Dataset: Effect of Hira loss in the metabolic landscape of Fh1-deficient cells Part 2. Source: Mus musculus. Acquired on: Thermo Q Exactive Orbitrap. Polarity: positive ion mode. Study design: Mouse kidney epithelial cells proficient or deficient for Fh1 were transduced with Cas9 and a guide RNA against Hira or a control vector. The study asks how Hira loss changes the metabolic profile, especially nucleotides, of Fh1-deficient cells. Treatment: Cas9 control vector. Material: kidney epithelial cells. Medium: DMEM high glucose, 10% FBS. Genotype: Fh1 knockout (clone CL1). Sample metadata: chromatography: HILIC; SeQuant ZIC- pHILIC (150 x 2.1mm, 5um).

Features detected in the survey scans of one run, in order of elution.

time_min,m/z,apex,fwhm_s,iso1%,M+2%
17.90,316.921,4.3e5,12,-,-
17.90,709.783,4.2e5,11,-,-
17.90,865.286,3.7e5,9,-,-
17.90,302.905,3.5e5,12,-,-
17.90,897.758,3.0e5,11,-,-
17.90,750.304,2.7e5,6,-,-
17.90,352.984,2.6e5,22,-,-
17.90,689.775,2.5e5,7,-,-
17.90,834.285,2.5e5,10,-,-
17.90,594.833,2.0e5,17,-,-
17.90,624.330,1.5e5,10,-,-
17.90,615.312,1.4e5,11,-,-
17.90,84.963,1.4e5,15,-,-
17.90,70.315,1.2e5,12,-,-
17.90,708.313,1.2e5,9,-,-
17.92,895.785,1.1e6,12,22,-
17.92,106.972,1.1e6,19,-,-
17.92,612.838,1.0e6,14,-,-
17.92,623.829,9.1e5,12,-,-
17.92,749.801,8.4e5,12,-,-
17.92,539.847,6.5e5,15,-,-
17.92,603.819,6.0e5,10,-,-
17.92,541.819,6.0e5,12,-,-
17.92,770.313,5.3e5,11,89,-
17.92,550.838,5.0e5,10,-,-
17.92,605.793,4.8e5,10,-,-
17.92,667.792,4.8e5,10,-,-
17.92,812.304,4.7e5,12,-,-
17.92,739.312,4.4e5,7,141,-
17.92,793.764,4.3e5,7,-,-
17.92,656.802,4.2e5,14,-,-
17.92,873.803,3.8e5,11,-,-
17.92,843.304,3.7e5,11,-,-
17.92,497.856,3.6e5,9,-,-
17.92,824.764,3.4e5,11,-,-
17.92,594.803,3.3e5,9,-,-
17.92,257.136,2.8e5,7,-,-
17.92,678.783,1.4e5,10,-,-
17.92,666.322,1.3e5,11,-,-
17.92,201.110,1.2e5,10,-,-
17.94,758.821,1.5e6,12,-,-
17.94,643.838,1.3e6,14,20,-
17.94,581.838,1.1e6,10,-,-
17.94,864.784,1.1e6,14,-,-
17.94,833.784,8.9e5,11,-,-
17.94,128.962,7.2e5,17,-,-
17.94,105.042,6.2e5,15,-,-
17.94,789.820,6.1e5,9,-,-
17.94,645.811,5.1e5,11,-,-
17.94,590.856,5.0e5,11,-,-
17.94,298.922,4.9e5,14,-,-
17.94,663.847,4.6e5,7,-,-
17.94,168.939,4.5e5,10,-,-
17.94,728.322,4.2e5,12,-,-
17.94,855.766,3.2e5,14,-,-
17.94,655.331,3.0e5,12,-,-
17.94,274.890,2.8e5,14,-,-
17.94,70.316,2.5e5,14,-,-
17.94,633.349,2.3e5,9,-,-
17.94,234.876,1.3e5,8,-,-
17.94,79.646,1.2e5,14,-,-
17.94,79.647,1.2e5,12,-,-
17.96,128.939,1.4e6,12,-,-
17.96,128.970,1.3e6,7,-,-
17.96,350.987,6.8e5,22,-,-
17.96,875.775,5.5e5,12,-,-
17.96,561.828,4.7e5,11,-,-
17.96,528.856,3.7e5,6,-,-
17.96,519.838,3.6e5,12,-,-
17.96,234.897,3.3e5,19,-,-
17.96,317.916,3.2e5,11,-,-
17.96,296.910,3.1e5,6,-,-
17.96,234.881,2.9e5,14,-,-
17.96,234.957,2.4e5,15,-,-
17.96,621.856,2.3e5,19,-,-
17.96,593.807,1.9e5,12,-,-
17.96,234.952,1.8e5,7,-,-
17.96,168.924,1.7e5,10,-,-
17.96,582.339,1.2e5,9,-,-
17.98,128.961,1.4e6,10,-,-
17.98,128.914,1.2e6,14,-,-
17.98,102.974,6.0e5,16,-,-
17.98,98.984,5.1e5,6,-,-
17.98,168.953,5.0e5,19,-,-
17.98,234.902,4.6e5,11,-,-
17.98,526.831,4.2e5,15,-,-
17.98,168.940,4.1e5,8,-,-
17.98,104.008,3.3e5,16,-,-
17.98,73.065,2.5e5,10,-,-
17.98,84.911,2.3e5,10,-,-
18.02,199.094,1.7e5,9,-,-
18.04,128.938,8.1e5,4,-,-
18.04,128.994,7.1e5,10,-,-
18.04,112.112,3.7e5,125,-,-
18.04,266.897,1.4e5,8,-,-
18.06,462.820,1.4e6,6,-,-
18.06,648.821,8.9e5,6,-,-
18.06,586.821,8.5e5,6,-,-
18.06,524.821,8.3e5,6,-,-
18.06,502.813,7.8e5,6,-,-
